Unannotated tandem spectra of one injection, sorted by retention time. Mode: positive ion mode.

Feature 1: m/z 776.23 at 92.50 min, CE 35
{223.11, 36}
{249.11, 77}
{250.91, 110}
{265.04, 103}
{267.04, 292}
{269.16, 40}
{281.08, 845}
{296.73, 54}
{298.54, 73}
{324.99, 145}
{339.05, 43}
{341.00, 443}
{355.08, 483}
{370.94, 491}
{388.76, 102}
{415.06, 134}
{429.12, 659}
{444.77, 310}
{445.38, 31}
{502.99, 858}
{518.84, 233}
{567.49, 36}
{730.90, 33}
{740.07, 484}
{740.68, 999}
{756.53, 38}
{757.55, 105}
{758.69, 63}

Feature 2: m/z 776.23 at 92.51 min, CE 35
{221.03, 104}
{251.00, 190}
{265.16, 136}
{267.07, 360}
{268.94, 118}
{281.00, 877}
{282.07, 450}
{283.12, 292}
{296.94, 260}
{297.84, 119}
{298.96, 138}
{300.90, 95}
{340.91, 161}
{342.74, 258}
{355.04, 177}
{355.99, 120}
{357.08, 242}
{371.00, 360}
{371.96, 342}
{373.00, 219}
{429.06, 249}
{430.02, 158}
{431.03, 419}
{445.25, 282}
{446.14, 154}
{446.94, 123}
{502.94, 273}
{504.35, 542}
{505.14, 587}
{519.94, 146}
{520.96, 218}
{677.80, 100}
{741.55, 298}
{742.39, 999}
{743.16, 129}
{759.95, 273}

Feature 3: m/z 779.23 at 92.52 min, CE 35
{250.09, 154}
{251.00, 240}
{251.81, 159}
{266.98, 202}
{281.05, 626}
{282.08, 634}
{283.19, 757}
{284.11, 252}
{297.99, 207}
{309.13, 158}
{325.07, 210}
{351.03, 182}
{355.12, 305}
{356.01, 157}
{357.04, 190}
{370.79, 539}
{371.83, 143}
{391.02, 160}
{427.20, 195}
{429.16, 610}
{430.00, 395}
{431.88, 210}
{443.06, 192}
{445.93, 293}
{446.87, 146}
{447.99, 156}
{502.93, 163}
{504.11, 673}
{505.01, 465}
{505.86, 439}
{521.77, 156}
{588.63, 172}
{732.42, 287}
{743.61, 999}
{760.57, 350}
{761.65, 276}

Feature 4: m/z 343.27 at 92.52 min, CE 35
{108.94, 37}
{123.01, 38}
{247.26, 33}
{249.18, 37}
{301.28, 47}
{307.21, 41}
{325.23, 999}

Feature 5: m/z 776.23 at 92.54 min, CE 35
{223.12, 36}
{265.10, 34}
{267.11, 145}
{268.05, 45}
{281.11, 653}
{282.12, 341}
{297.00, 96}
{297.96, 99}
{341.00, 92}
{342.07, 82}
{355.09, 134}
{356.01, 74}
{370.88, 226}
{371.98, 222}
{389.96, 35}
{418.73, 39}
{429.13, 267}
{430.08, 345}
{444.85, 286}
{446.07, 200}
{471.66, 33}
{502.94, 455}
{503.97, 456}
{518.74, 76}
{519.63, 58}
{716.22, 31}
{740.49, 610}
{741.54, 999}
{758.53, 172}
{759.46, 72}

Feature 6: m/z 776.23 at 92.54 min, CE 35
{222.91, 69}
{248.98, 108}
{265.03, 87}
{266.91, 202}
{267.93, 81}
{269.04, 62}
{280.98, 836}
{282.00, 243}
{283.01, 559}
{298.67, 111}
{327.16, 115}
{341.06, 180}
{342.11, 145}
{343.09, 195}
{355.10, 126}
{357.15, 282}
{371.02, 236}
{371.85, 69}
{372.99, 173}
{419.39, 77}
{429.04, 229}
{430.13, 298}
{430.98, 273}
{445.03, 92}
{446.10, 109}
{446.89, 249}
{502.89, 466}
{503.87, 286}
{504.78, 788}
{520.74, 131}
{545.25, 75}
{724.27, 101}
{742.28, 999}
{743.05, 118}
{745.28, 66}
{759.37, 140}

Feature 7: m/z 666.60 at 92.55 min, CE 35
{204.93, 237}
{212.91, 196}
{246.27, 78}
{279.35, 78}
{311.23, 890}
{324.30, 240}
{325.42, 162}
{328.71, 614}
{395.04, 239}
{413.23, 129}
{439.87, 301}
{452.59, 170}
{460.38, 107}
{469.39, 128}
{484.51, 187}
{503.52, 110}
{518.43, 151}
{533.28, 119}
{548.81, 588}
{553.09, 145}
{578.74, 121}
{599.30, 242}
{606.33, 245}
{609.56, 423}
{610.20, 239}
{617.31, 204}
{620.22, 292}
{624.39, 340}
{625.30, 324}
{630.77, 216}
{633.23, 160}
{643.02, 153}
{648.22, 999}
{648.94, 703}
{649.69, 93}
{666.72, 133}

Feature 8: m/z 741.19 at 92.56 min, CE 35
{283.07, 135}
{285.07, 216}
{290.95, 109}
{411.29, 138}
{422.45, 98}
{429.19, 238}
{471.96, 109}
{489.00, 144}
{498.60, 329}
{507.70, 119}
{516.55, 100}
{522.50, 112}
{543.56, 126}
{567.53, 141}
{578.29, 102}
{597.26, 191}
{627.76, 179}
{631.63, 137}
{646.50, 220}
{652.40, 425}
{666.27, 182}
{672.79, 270}
{680.60, 311}
{690.21, 128}
{696.30, 102}
{703.74, 286}
{705.23, 295}
{706.12, 193}
{708.11, 256}
{709.20, 161}
{710.27, 112}
{713.03, 109}
{721.27, 116}
{722.55, 999}
{723.39, 613}
{724.16, 225}

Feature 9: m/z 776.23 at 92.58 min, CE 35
{249.11, 50}
{250.99, 42}
{266.88, 52}
{268.11, 47}
{281.07, 508}
{282.08, 329}
{285.08, 38}
{296.83, 74}
{298.76, 40}
{325.16, 71}
{341.20, 191}
{355.40, 127}
{356.08, 99}
{370.89, 310}
{371.88, 184}
{428.94, 169}
{430.13, 162}
{444.95, 368}
{445.89, 200}
{502.88, 487}
{504.03, 322}
{519.03, 45}
{543.34, 34}
{563.47, 37}
{620.42, 56}
{715.15, 58}
{731.46, 52}
{740.53, 563}
{741.64, 999}
{758.63, 127}
{759.57, 57}

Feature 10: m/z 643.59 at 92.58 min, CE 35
{181.23, 39}
{220.73, 32}
{231.97, 35}
{233.51, 41}
{303.41, 36}
{308.32, 139}
{335.46, 999}
{336.50, 608}
{355.02, 96}
{371.96, 35}
{377.45, 33}
{385.43, 31}
{466.95, 37}
{475.54, 34}
{482.95, 43}
{507.37, 34}
{534.92, 80}
{539.55, 78}
{555.43, 68}
{569.51, 75}
{576.24, 48}
{585.34, 90}
{594.58, 70}
{597.22, 45}
{599.82, 49}
{602.15, 40}
{608.34, 67}
{616.23, 35}
{624.42, 39}
{625.19, 214}
{626.46, 118}
{643.59, 111}

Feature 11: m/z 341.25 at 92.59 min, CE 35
{134.94, 32}
{169.00, 52}
{172.98, 46}
{247.17, 46}
{295.29, 35}
{305.11, 66}
{323.22, 999}

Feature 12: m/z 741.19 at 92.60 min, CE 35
{271.40, 176}
{279.23, 97}
{281.14, 243}
{309.04, 94}
{323.41, 219}
{341.21, 159}
{351.12, 113}
{381.48, 104}
{408.87, 101}
{435.37, 128}
{443.45, 124}
{452.12, 94}
{466.28, 110}
{490.73, 268}
{531.36, 241}
{539.27, 86}
{549.27, 114}
{569.28, 157}
{570.98, 94}
{581.45, 123}
{591.46, 432}
{603.41, 146}
{607.57, 129}
{608.58, 232}
{642.37, 182}
{651.80, 101}
{659.48, 180}
{665.58, 136}
{673.71, 110}
{679.68, 101}
{694.62, 177}
{705.38, 175}
{709.60, 91}
{712.72, 165}
{722.52, 999}
{723.21, 416}

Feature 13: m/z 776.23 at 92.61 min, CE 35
{249.10, 93}
{250.03, 49}
{265.13, 130}
{266.89, 249}
{268.01, 66}
{281.01, 932}
{282.10, 388}
{296.78, 51}
{297.99, 82}
{341.13, 333}
{342.08, 207}
{355.05, 232}
{356.07, 213}
{358.30, 48}
{359.48, 50}
{371.02, 292}
{371.96, 143}
{429.06, 245}
{430.04, 380}
{444.87, 98}
{445.94, 98}
{491.65, 92}
{502.41, 54}
{503.06, 427}
{503.97, 436}
{518.97, 168}
{519.88, 91}
{628.97, 51}
{689.55, 46}
{719.50, 82}
{729.92, 51}
{740.45, 472}
{741.23, 999}
{741.89, 798}
{758.73, 124}
{759.42, 67}

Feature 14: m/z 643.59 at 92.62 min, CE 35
{201.96, 39}
{209.09, 68}
{217.03, 50}
{232.16, 44}
{241.19, 66}
{304.84, 32}
{308.35, 103}
{309.60, 147}
{315.02, 32}
{335.37, 999}
{336.50, 340}
{337.91, 57}
{345.13, 108}
{363.46, 39}
{389.38, 35}
{426.03, 37}
{431.34, 84}
{434.94, 50}
{447.45, 100}
{455.34, 33}
{483.24, 41}
{501.29, 50}
{517.10, 55}
{537.12, 40}
{565.47, 48}
{571.66, 60}
{583.04, 56}
{594.00, 52}
{597.36, 56}
{599.03, 31}
{600.00, 32}
{601.45, 143}
{602.38, 49}
{607.52, 43}
{625.39, 310}
{626.23, 116}

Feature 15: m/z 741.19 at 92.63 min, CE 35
{241.17, 149}
{265.20, 140}
{301.18, 239}
{312.63, 296}
{327.22, 298}
{345.19, 146}
{453.14, 223}
{464.77, 356}
{480.40, 143}
{491.47, 263}
{516.52, 334}
{519.98, 308}
{527.47, 413}
{543.36, 306}
{549.45, 318}
{559.36, 201}
{579.34, 340}
{581.23, 160}
{583.61, 205}
{590.38, 220}
{611.49, 140}
{617.37, 155}
{618.48, 266}
{631.29, 355}
{668.73, 241}
{673.36, 606}
{676.14, 392}
{681.37, 180}
{684.45, 189}
{691.01, 370}
{695.50, 187}
{696.64, 619}
{713.60, 146}
{717.61, 221}
{722.37, 999}
{723.57, 966}

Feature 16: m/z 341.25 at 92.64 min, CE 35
{121.03, 33}
{135.01, 32}
{158.92, 43}
{172.95, 48}
{247.29, 52}
{299.17, 31}
{305.23, 79}
{323.20, 999}

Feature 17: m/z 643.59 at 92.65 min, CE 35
{207.11, 33}
{308.16, 183}
{309.17, 95}
{313.16, 52}
{335.41, 999}
{336.42, 521}
{337.62, 105}
{371.87, 62}
{377.38, 37}
{389.02, 73}
{425.42, 32}
{446.09, 32}
{461.17, 60}
{463.54, 38}
{525.63, 44}
{528.38, 59}
{551.42, 39}
{566.74, 60}
{569.22, 41}
{583.40, 53}
{589.80, 54}
{597.56, 75}
{598.83, 32}
{599.59, 50}
{604.10, 37}
{606.81, 51}
{608.84, 37}
{623.66, 53}
{625.23, 348}
{626.51, 36}

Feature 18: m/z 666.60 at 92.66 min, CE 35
{237.11, 195}
{241.77, 106}
{252.46, 129}
{253.44, 190}
{263.12, 287}
{265.29, 103}
{309.44, 387}
{311.27, 389}
{337.29, 129}
{351.13, 129}
{367.45, 190}
{395.17, 142}
{399.00, 163}
{417.30, 216}
{451.04, 303}
{451.72, 129}
{457.27, 106}
{481.12, 189}
{495.09, 179}
{521.38, 112}
{538.02, 195}
{545.67, 401}
{555.32, 155}
{567.00, 131}
{582.59, 309}
{586.22, 123}
{593.24, 167}
{599.05, 296}
{605.15, 123}
{607.40, 484}
{629.30, 183}
{631.34, 233}
{632.33, 124}
{635.82, 429}
{649.52, 999}
{650.71, 177}

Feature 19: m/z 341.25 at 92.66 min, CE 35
{121.06, 40}
{158.99, 35}
{172.94, 80}
{183.06, 46}
{247.31, 40}
{295.27, 30}
{305.22, 82}
{323.22, 999}

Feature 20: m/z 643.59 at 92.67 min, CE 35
{220.96, 58}
{321.29, 71}
{327.39, 71}
{333.43, 86}
{335.43, 408}
{336.43, 271}
{349.51, 153}
{355.06, 111}
{367.05, 121}
{372.98, 100}
{374.83, 83}
{379.07, 142}
{383.34, 91}
{389.63, 87}
{403.79, 72}
{410.30, 109}
{411.44, 65}
{429.33, 59}
{459.15, 77}
{463.19, 58}
{499.67, 96}
{503.47, 59}
{520.18, 112}
{548.17, 59}
{556.16, 57}
{573.36, 123}
{577.11, 205}
{595.35, 66}
{599.05, 118}
{600.93, 102}
{603.12, 340}
{607.83, 303}
{608.52, 244}
{612.90, 261}
{626.47, 999}
{627.33, 539}

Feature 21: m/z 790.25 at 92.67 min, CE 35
{267.11, 453}
{281.07, 999}
{282.22, 556}
{282.99, 399}
{297.05, 370}
{299.02, 231}
{324.97, 385}
{327.15, 226}
{341.01, 369}
{343.07, 260}
{355.15, 292}
{356.08, 548}
{357.10, 193}
{371.06, 619}
{372.04, 138}
{373.02, 464}
{419.80, 157}
{428.97, 197}
{430.11, 406}
{431.01, 698}
{445.05, 318}
{445.98, 133}
{447.14, 353}
{495.08, 190}
{504.23, 168}
{505.01, 491}
{517.10, 131}
{520.54, 210}
{724.01, 164}
{742.93, 484}
{743.70, 175}
{745.35, 213}
{747.95, 133}
{773.42, 154}
{774.74, 240}
{775.56, 188}

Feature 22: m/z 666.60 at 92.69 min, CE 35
{221.13, 72}
{233.08, 43}
{279.44, 85}
{311.26, 179}
{314.10, 54}
{323.29, 200}
{329.00, 45}
{349.31, 56}
{352.25, 110}
{369.05, 55}
{376.25, 52}
{389.06, 99}
{395.00, 228}
{407.37, 98}
{412.97, 58}
{428.74, 162}
{443.77, 83}
{453.67, 43}
{469.42, 77}
{515.61, 58}
{520.22, 46}
{539.47, 175}
{554.12, 59}
{567.26, 43}
{568.36, 68}
{593.36, 92}
{607.50, 107}
{610.44, 79}
{621.27, 261}
{631.15, 235}
{647.71, 57}
{649.19, 999}
{650.04, 288}
{650.82, 126}
{658.88, 171}
{660.42, 43}

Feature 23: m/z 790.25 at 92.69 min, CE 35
{251.04, 234}
{267.09, 364}
{267.90, 100}
{269.10, 354}
{281.05, 999}
{282.04, 287}
{283.10, 638}
{298.22, 195}
{324.96, 173}
{326.14, 137}
{334.66, 106}
{340.99, 332}
{342.05, 102}
{342.95, 216}
{355.17, 372}
{356.92, 168}
{371.10, 426}
{372.03, 243}
{373.00, 500}
{381.34, 119}
{416.83, 100}
{429.13, 265}
{430.08, 152}
{431.04, 325}
{444.88, 339}
{446.14, 128}
{446.94, 434}
{487.35, 101}
{504.05, 246}
{505.03, 273}
{617.69, 138}
{677.54, 139}
{682.24, 107}
{747.16, 99}
{773.35, 310}
{774.07, 105}

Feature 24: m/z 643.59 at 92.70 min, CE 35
{193.08, 74}
{245.29, 112}
{265.00, 84}
{273.99, 71}
{277.49, 84}
{296.91, 74}
{327.12, 61}
{335.27, 999}
{336.44, 681}
{337.40, 281}
{351.67, 109}
{361.32, 126}
{371.37, 102}
{373.28, 65}
{383.13, 55}
{432.01, 102}
{443.37, 58}
{459.27, 58}
{472.39, 55}
{476.54, 72}
{504.14, 55}
{506.36, 227}
{565.96, 94}
{567.04, 68}
{577.18, 126}
{582.19, 57}
{591.14, 60}
{595.43, 91}
{598.71, 130}
{599.66, 55}
{609.10, 86}
{612.59, 170}
{620.82, 92}
{626.09, 254}
{626.82, 593}
{627.52, 181}

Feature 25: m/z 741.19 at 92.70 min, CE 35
{232.79, 50}
{265.03, 51}
{309.36, 70}
{329.64, 57}
{354.33, 102}
{371.17, 83}
{382.39, 95}
{397.16, 143}
{458.80, 116}
{475.26, 71}
{485.44, 48}
{487.38, 114}
{489.13, 114}
{493.19, 72}
{503.35, 111}
{517.22, 44}
{525.42, 185}
{570.26, 56}
{584.28, 56}
{594.04, 78}
{596.50, 104}
{619.49, 80}
{625.45, 46}
{653.11, 75}
{663.73, 70}
{664.92, 104}
{674.01, 56}
{675.43, 54}
{677.31, 82}
{681.74, 101}
{705.40, 133}
{708.41, 161}
{709.79, 50}
{710.96, 85}
{723.40, 444}
{724.59, 999}

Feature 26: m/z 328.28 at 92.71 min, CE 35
{128.91, 31}
{212.93, 40}
{214.05, 49}
{228.10, 36}
{249.38, 53}
{250.28, 55}
{282.24, 102}
{292.12, 66}
{310.22, 999}

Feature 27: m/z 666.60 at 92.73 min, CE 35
{225.03, 109}
{243.18, 107}
{255.23, 167}
{299.30, 157}
{311.37, 423}
{312.89, 131}
{375.39, 238}
{388.96, 227}
{396.84, 106}
{399.07, 200}
{407.24, 133}
{409.13, 106}
{411.11, 132}
{447.26, 114}
{469.61, 123}
{471.51, 153}
{475.24, 111}
{489.96, 159}
{495.20, 321}
{502.12, 188}
{551.30, 233}
{553.16, 113}
{567.40, 275}
{575.57, 212}
{576.34, 130}
{585.79, 227}
{593.37, 131}
{600.16, 221}
{607.26, 435}
{621.08, 235}
{623.65, 115}
{631.47, 199}
{637.44, 131}
{648.75, 122}
{649.53, 999}
{650.59, 165}

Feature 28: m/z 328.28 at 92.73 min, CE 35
{214.16, 52}
{228.17, 45}
{250.17, 51}
{282.22, 85}
{292.30, 44}
{310.18, 999}

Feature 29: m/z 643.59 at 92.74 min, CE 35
{206.95, 68}
{254.81, 63}
{274.25, 113}
{308.46, 97}
{333.50, 55}
{335.38, 571}
{336.35, 999}
{337.46, 171}
{341.26, 70}
{357.16, 66}
{371.13, 55}
{373.11, 56}
{391.88, 104}
{415.18, 76}
{458.77, 104}
{466.03, 65}
{469.31, 81}
{470.51, 59}
{475.50, 75}
{487.25, 94}
{497.95, 109}
{503.54, 66}
{514.86, 68}
{521.38, 52}
{529.12, 59}
{537.51, 54}
{542.96, 61}
{571.42, 128}
{584.35, 79}
{590.63, 104}
{591.66, 109}
{598.81, 72}
{599.74, 93}
{609.22, 189}
{626.41, 524}
{627.12, 255}

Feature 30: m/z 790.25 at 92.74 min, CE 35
{250.62, 159}
{267.02, 331}
{268.08, 162}
{281.07, 999}
{282.12, 436}
{283.14, 301}
{299.04, 195}
{325.11, 137}
{327.60, 143}
{341.04, 222}
{341.97, 87}
{355.08, 255}
{357.10, 196}
{370.67, 397}
{371.98, 173}
{372.95, 343}
{417.09, 117}
{429.03, 127}
{431.00, 385}
{435.29, 102}
{437.06, 93}
{445.21, 203}
{446.19, 123}
{447.07, 276}
{503.11, 159}
{504.14, 152}
{504.97, 503}
{517.22, 164}
{519.41, 103}
{521.06, 120}
{531.39, 96}
{660.73, 211}
{748.54, 119}
{757.42, 157}
{759.60, 94}
{773.32, 172}

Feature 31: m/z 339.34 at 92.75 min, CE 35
{108.90, 32}
{135.10, 40}
{136.13, 32}
{150.11, 34}
{164.15, 45}
{170.31, 43}
{171.07, 62}
{177.08, 32}
{178.14, 44}
{198.17, 49}
{199.18, 31}
{227.20, 33}
{241.31, 35}
{255.12, 56}
{283.34, 31}
{293.08, 43}
{303.29, 81}
{304.28, 638}
{321.23, 354}
{322.35, 999}

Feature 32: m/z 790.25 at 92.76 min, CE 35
{223.07, 41}
{248.89, 150}
{265.10, 131}
{267.10, 317}
{281.03, 999}
{296.52, 92}
{297.13, 49}
{298.93, 148}
{324.92, 101}
{327.22, 36}
{341.05, 622}
{345.07, 34}
{355.11, 437}
{371.03, 512}
{401.57, 48}
{415.02, 76}
{429.06, 640}
{444.59, 162}
{445.20, 85}
{466.21, 36}
{502.81, 587}
{518.74, 68}
{534.24, 33}
{557.51, 60}
{580.86, 34}
{585.59, 42}
{605.30, 42}
{615.60, 59}
{736.39, 39}
{740.60, 67}
{758.53, 42}
{771.46, 95}
{772.52, 88}

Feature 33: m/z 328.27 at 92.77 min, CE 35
{129.04, 34}
{214.25, 59}
{228.16, 40}
{250.24, 54}
{282.28, 75}
{292.24, 38}
{310.19, 999}

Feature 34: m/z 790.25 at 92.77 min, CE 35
{248.94, 86}
{250.76, 65}
{265.37, 86}
{266.70, 232}
{267.89, 122}
{270.29, 66}
{281.07, 999}
{282.06, 816}
{296.98, 80}
{326.10, 86}
{340.88, 427}
{342.01, 280}
{355.16, 499}
{356.19, 140}
{371.00, 415}
{372.05, 350}
{415.69, 79}
{428.92, 199}
{429.95, 360}
{445.21, 101}
{446.02, 417}
{479.50, 122}
{502.80, 348}
{503.58, 445}
{504.19, 120}
{519.74, 65}
{545.25, 83}
{557.46, 135}
{566.57, 136}
{641.15, 66}
{707.52, 97}
{730.27, 89}
{745.09, 114}
{745.98, 100}
{772.22, 95}
{773.35, 170}

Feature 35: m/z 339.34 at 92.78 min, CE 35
{134.90, 59}
{148.97, 32}
{150.09, 40}
{156.93, 55}
{163.10, 44}
{171.03, 65}
{178.18, 37}
{184.10, 30}
{185.01, 47}
{199.08, 30}
{212.06, 37}
{213.15, 43}
{227.16, 49}
{241.24, 38}
{245.16, 31}
{255.26, 68}
{269.24, 58}
{283.40, 52}
{296.92, 43}
{303.52, 81}
{304.30, 765}
{321.39, 424}
{322.29, 999}

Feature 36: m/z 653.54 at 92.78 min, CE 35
{323.23, 47}
{369.29, 32}
{383.35, 99}
{389.40, 31}
{401.31, 40}
{599.43, 36}
{624.05, 34}
{635.51, 999}
{636.30, 33}

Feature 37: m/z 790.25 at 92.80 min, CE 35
{249.05, 160}
{265.01, 216}
{267.03, 300}
{279.41, 43}
{281.05, 999}
{284.63, 77}
{289.53, 38}
{296.89, 195}
{298.77, 159}
{325.02, 145}
{340.94, 440}
{355.12, 442}
{358.77, 89}
{370.92, 570}
{388.62, 75}
{415.26, 63}
{428.99, 405}
{434.79, 130}
{444.90, 431}
{445.92, 67}
{481.49, 37}
{502.97, 476}
{518.93, 242}
{551.03, 77}
{586.94, 51}
{666.21, 38}
{667.57, 51}
{726.46, 71}
{740.37, 107}
{743.55, 142}
{745.87, 69}
{748.71, 43}
{771.75, 202}
{772.69, 142}
{781.65, 42}
{790.46, 42}

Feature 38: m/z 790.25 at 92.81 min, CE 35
{248.87, 72}
{265.09, 148}
{267.11, 103}
{267.97, 55}
{281.08, 999}
{282.04, 318}
{296.82, 96}
{298.77, 61}
{299.84, 116}
{325.01, 155}
{327.11, 79}
{341.05, 298}
{342.09, 105}
{354.92, 307}
{356.03, 233}
{371.00, 424}
{372.11, 254}
{375.36, 65}
{399.00, 78}
{415.62, 60}
{429.27, 56}
{430.01, 160}
{445.07, 516}
{446.08, 286}
{460.58, 68}
{502.72, 217}
{503.84, 612}
{519.98, 109}
{632.36, 108}
{674.55, 61}
{675.81, 92}
{727.77, 53}
{729.83, 66}
{755.53, 61}
{772.38, 112}
{773.27, 161}

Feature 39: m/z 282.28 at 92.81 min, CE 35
{94.93, 76}
{107.02, 31}
{108.95, 57}
{111.00, 35}
{113.96, 32}
{121.07, 31}
{122.94, 37}
{128.02, 44}
{135.02, 81}
{137.01, 43}
{142.01, 47}
{149.10, 53}
{151.12, 41}
{153.04, 48}
{163.00, 80}
{165.07, 44}
{167.02, 46}
{170.01, 79}
{177.08, 90}
{181.07, 30}
{184.08, 58}
{191.23, 34}
{198.20, 44}
{212.25, 40}
{226.25, 40}
{240.16, 37}
{246.24, 59}
{247.18, 838}
{264.46, 158}
{265.19, 999}
{266.12, 67}
{267.10, 31}

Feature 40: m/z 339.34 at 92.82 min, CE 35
{135.12, 67}
{149.10, 43}
{157.04, 34}
{163.11, 48}
{164.08, 33}
{171.05, 54}
{177.00, 37}
{178.13, 39}
{185.15, 52}
{198.29, 35}
{199.15, 32}
{212.17, 36}
{213.15, 38}
{227.03, 46}
{241.12, 41}
{255.19, 57}
{269.23, 32}
{283.33, 37}
{297.32, 32}
{303.33, 88}
{304.35, 694}
{321.17, 298}
{322.26, 999}

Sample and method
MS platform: LTQ-FT (Thermo Fisher Scientific)
Sample: blank or medium control
Data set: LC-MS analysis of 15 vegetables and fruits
